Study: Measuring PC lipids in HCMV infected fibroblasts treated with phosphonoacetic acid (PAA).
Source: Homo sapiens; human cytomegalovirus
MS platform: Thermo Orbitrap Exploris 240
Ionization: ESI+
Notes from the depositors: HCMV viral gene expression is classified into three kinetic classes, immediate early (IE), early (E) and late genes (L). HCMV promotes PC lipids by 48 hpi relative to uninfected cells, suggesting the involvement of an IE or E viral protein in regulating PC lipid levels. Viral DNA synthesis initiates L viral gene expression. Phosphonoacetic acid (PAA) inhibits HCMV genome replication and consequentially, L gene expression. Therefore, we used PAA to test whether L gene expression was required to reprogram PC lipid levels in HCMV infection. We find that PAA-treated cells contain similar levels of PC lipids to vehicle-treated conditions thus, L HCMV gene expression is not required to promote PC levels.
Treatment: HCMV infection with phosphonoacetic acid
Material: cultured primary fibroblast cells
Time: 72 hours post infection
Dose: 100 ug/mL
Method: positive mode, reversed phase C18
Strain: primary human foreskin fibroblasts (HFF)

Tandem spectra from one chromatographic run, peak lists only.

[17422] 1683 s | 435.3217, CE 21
50.230 : 0.64, 52.425 : 0.72, 63.123 : 0.61, 88.606 : 0.66, 139.028 : 0.68, 202.090 : 1.00, 297.523 : 0.69, 316.466 : 0.67

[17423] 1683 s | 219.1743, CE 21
80.021 : 0.03, 202.090 : 0.06, 219.174 : 1.00

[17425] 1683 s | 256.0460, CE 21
88.076 : 0.05, 194.009 : 0.56, 256.046 : 1.00

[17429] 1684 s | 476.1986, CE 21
89.060 : 0.90, 101.903 : 0.79, 135.872 : 0.75, 184.031 : 0.81, 409.796 : 1.00

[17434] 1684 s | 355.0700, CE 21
73.047 : 0.12, 92.085 : 0.05, 102.002 : 0.05, 285.009 : 0.09, 321.755 : 0.05, 355.070 : 1.00

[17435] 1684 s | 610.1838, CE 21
73.047 : 0.12, 104.858 : 0.12, 111.959 : 0.10, 125.874 : 0.12, 128.137 : 0.10, 202.868 : 0.14, 221.084 : 0.20, 281.052 : 0.20, 295.991 : 0.10, 299.062 : 0.16, 355.070 : 0.88, 395.875 : 0.10, 415.038 : 0.13, 420.483 : 0.10, 486.137 : 0.11, 589.608 : 0.13, 610.183 : 1.00

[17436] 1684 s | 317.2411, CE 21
56.462 : 0.20, 60.325 : 0.17, 66.356 : 0.17, 66.663 : 0.15, 95.375 : 0.19, 102.128 : 1.00, 112.857 : 0.18, 127.696 : 0.16, 172.715 : 0.19, 260.647 : 0.19

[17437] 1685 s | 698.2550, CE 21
140.918 : 0.15, 203.085 : 0.56, 221.085 : 0.20, 225.043 : 0.24, 239.095 : 0.30, 271.939 : 0.14, 295.103 : 0.31, 299.062 : 0.15, 369.122 : 0.25, 455.914 : 0.14, 578.149 : 0.13, 584.537 : 0.12, 608.966 : 0.12, 698.255 : 1.00

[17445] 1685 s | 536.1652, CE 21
61.958 : 0.18, 72.086 : 0.20, 135.855 : 0.17, 149.154 : 0.16, 182.916 : 0.18, 198.888 : 0.17, 202.078 : 1.00, 222.258 : 0.18, 244.775 : 0.16, 281.051 : 0.17, 299.061 : 0.51, 415.036 : 0.24, 503.107 : 0.17, 536.165 : 0.66

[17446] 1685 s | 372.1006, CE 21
73.047 : 0.40, 129.054 : 0.28, 202.078 : 1.00, 202.088 : 0.22, 275.020 : 0.19, 286.010 : 0.19, 293.113 : 0.18, 332.913 : 0.18, 356.071 : 0.82, 372.102 : 0.76

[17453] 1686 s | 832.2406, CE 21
149.044 : 0.06, 202.078 : 0.25, 203.085 : 0.09, 221.084 : 0.11, 239.095 : 0.06, 281.050 : 0.10, 299.061 : 0.18, 355.070 : 0.58, 359.029 : 0.11, 415.037 : 0.14, 519.946 : 0.05, 520.814 : 0.05, 635.872 : 0.06, 725.224 : 0.06, 790.199 : 0.05, 832.240 : 1.00

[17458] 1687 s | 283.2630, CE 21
75.018 : 0.19, 133.085 : 0.17, 202.078 : 1.00, 212.220 : 0.16, 243.765 : 0.18, 276.950 : 0.21, 283.264 : 0.60

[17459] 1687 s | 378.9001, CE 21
125.052 : 0.18, 174.938 : 0.21, 202.078 : 1.00, 203.084 : 0.20, 311.059 : 0.19, 313.961 : 0.17, 314.272 : 0.21, 371.977 : 0.19

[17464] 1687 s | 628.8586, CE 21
84.958 : 0.14, 96.896 : 0.14, 151.895 : 0.12, 158.964 : 0.23, 202.078 : 1.00, 203.085 : 0.19, 239.931 : 0.12, 289.171 : 0.13, 294.820 : 0.14, 301.768 : 0.15, 399.389 : 0.13, 551.385 : 0.14, 594.276 : 0.15

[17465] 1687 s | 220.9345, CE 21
77.995 : 0.16, 79.971 : 0.16, 90.977 : 0.69, 107.012 : 0.17, 112.909 : 0.14, 167.026 : 0.15, 196.846 : 0.19, 202.078 : 1.00

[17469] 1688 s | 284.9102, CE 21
80.948 : 0.31, 189.779 : 0.18, 202.078 : 1.00, 211.250 : 0.17

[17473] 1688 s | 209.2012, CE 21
57.940 : 0.01, 108.096 : 0.01, 112.014 : 0.01, 149.023 : 0.03, 174.074 : 0.01, 202.090 : 0.02, 209.201 : 1.00

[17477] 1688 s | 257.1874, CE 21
56.082 : 0.07, 63.010 : 0.08, 105.898 : 0.07, 139.949 : 0.07, 172.798 : 0.07, 203.085 : 0.39, 257.187 : 1.00

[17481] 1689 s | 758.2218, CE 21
149.045 : 0.08, 167.055 : 0.04, 221.085 : 0.06, 225.043 : 0.05, 239.095 : 0.06, 260.903 : 0.03, 281.052 : 0.04, 285.009 : 0.04, 299.061 : 0.30, 311.338 : 0.02, 320.841 : 0.02, 341.018 : 0.03, 344.977 : 0.03, 347.848 : 0.02, 355.070 : 0.09, 359.028 : 0.15, 415.036 : 0.14, 429.088 : 0.14, 503.107 : 0.10, 533.016 : 0.02, 616.743 : 0.02, 688.558 : 0.03, 695.357 : 0.02, 758.221 : 1.00

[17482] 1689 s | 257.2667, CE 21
88.080 : 0.03, 153.830 : 0.03, 195.013 : 0.04, 253.255 : 0.03, 257.267 : 1.00

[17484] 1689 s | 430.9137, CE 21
98.984 : 0.24, 158.964 : 1.00, 202.090 : 0.28, 213.121 : 0.15, 277.323 : 0.15, 421.733 : 0.16

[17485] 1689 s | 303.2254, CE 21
102.128 : 0.37, 110.987 : 0.17, 122.131 : 0.14, 177.079 : 0.14, 203.085 : 1.00, 237.134 : 0.17, 292.326 : 0.16

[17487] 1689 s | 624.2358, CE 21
106.020 : 0.30, 106.083 : 0.28, 215.014 : 0.31, 216.272 : 0.30, 221.085 : 0.42, 239.095 : 0.46, 285.838 : 0.28, 295.103 : 0.39, 303.749 : 0.30, 369.432 : 0.29, 624.235 : 1.00

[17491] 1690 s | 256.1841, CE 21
88.076 : 0.01, 167.994 : 0.01, 189.913 : 0.01, 194.009 : 0.14, 203.086 : 0.07, 256.184 : 1.00

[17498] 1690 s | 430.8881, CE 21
59.904 : 0.14, 68.960 : 0.12, 118.154 : 0.14, 125.880 : 0.13, 158.964 : 0.79, 201.166 : 0.14, 203.086 : 1.00, 215.923 : 0.15, 430.886 : 0.20

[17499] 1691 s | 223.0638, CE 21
90.976 : 0.15, 149.024 : 0.24, 164.921 : 0.17, 170.179 : 0.18, 194.936 : 0.18, 203.085 : 1.00, 219.796 : 0.16, 223.064 : 0.71

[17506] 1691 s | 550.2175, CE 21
68.954 : 0.80, 137.849 : 0.94, 158.964 : 0.88, 334.990 : 0.80, 359.319 : 1.00, 399.176 : 0.98

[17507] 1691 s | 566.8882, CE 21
88.970 : 0.72, 109.062 : 0.81, 119.008 : 0.87, 193.803 : 0.80, 366.322 : 0.75, 465.976 : 0.75, 518.199 : 1.00

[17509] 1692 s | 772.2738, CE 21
99.882 : 0.36, 165.988 : 0.35, 172.795 : 0.38, 195.084 : 0.49, 239.094 : 0.49, 285.071 : 0.40, 295.103 : 0.50, 297.165 : 0.36, 689.823 : 0.46, 711.037 : 0.41, 728.034 : 0.44, 772.273 : 1.00

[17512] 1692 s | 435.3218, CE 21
89.025 : 0.22, 119.932 : 0.23, 203.085 : 1.00, 401.463 : 0.21
